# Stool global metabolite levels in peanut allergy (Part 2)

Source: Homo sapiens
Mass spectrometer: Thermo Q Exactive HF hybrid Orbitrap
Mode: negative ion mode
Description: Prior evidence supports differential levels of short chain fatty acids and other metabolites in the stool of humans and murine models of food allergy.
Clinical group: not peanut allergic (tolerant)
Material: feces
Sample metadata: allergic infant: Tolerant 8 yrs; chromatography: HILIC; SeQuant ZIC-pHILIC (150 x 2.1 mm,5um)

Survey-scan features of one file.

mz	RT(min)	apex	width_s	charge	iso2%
276.109	7.64	8.0e4	12	-	-
218.067	7.64	7.5e4	18	-	-
397.171	7.64	7.4e4	33	-	-
290.136	7.64	7.1e4	9	-	-
155.034	7.64	6.3e4	14	-	-
130.412	7.64	4.8e4	9	-	-
226.056	7.67	2.7e5	14	-	-
122.065	7.67	2.7e5	17	-	-
115.039	7.67	1.4e5	21	-	-
300.349	7.67	1.2e5	10	-	-
229.083	7.67	1.2e5	15	-	-
131.071	7.67	1.1e5	37	-	-
292.015	7.67	1.0e5	18	-	-
133.050	7.67	1.0e5	22	-	-
129.055	7.67	9.4e4	24	-	-
134.048	7.67	9.0e4	7	-	-
272.078	7.67	9.0e4	15	-	-
130.140	7.67	8.7e4	13	-	-
339.130	7.67	8.6e4	27	-	-
292.196	7.67	8.6e4	13	-	-
294.156	7.67	6.9e4	18	-	-
123.988	7.67	6.7e4	9	-	-
93.000	7.67	6.0e4	9	-	-
107.879	7.67	5.8e4	15	-	-
170.079	7.67	5.5e4	7	-	-
166.050	7.67	5.5e4	15	-	-
184.480	7.67	5.1e4	15	-	-
155.043	7.70	2.7e5	13	-	-
127.039	7.70	2.3e5	18	-	-
223.082	7.70	2.2e5	20	-	-
145.050	7.70	1.8e5	25	-	-
147.066	7.70	1.8e5	17	-	-
421.146	7.70	1.2e5	10	-	-
218.103	7.70	9.5e4	21	-	-
292.013	7.70	9.5e4	23	-	-
163.024	7.70	8.7e4	13	-	-
111.040	7.70	8.6e4	13	-	-
209.103	7.70	7.4e4	10	-	-
340.089	7.70	6.9e4	8	-	-
393.115	7.70	6.8e4	10	-	-
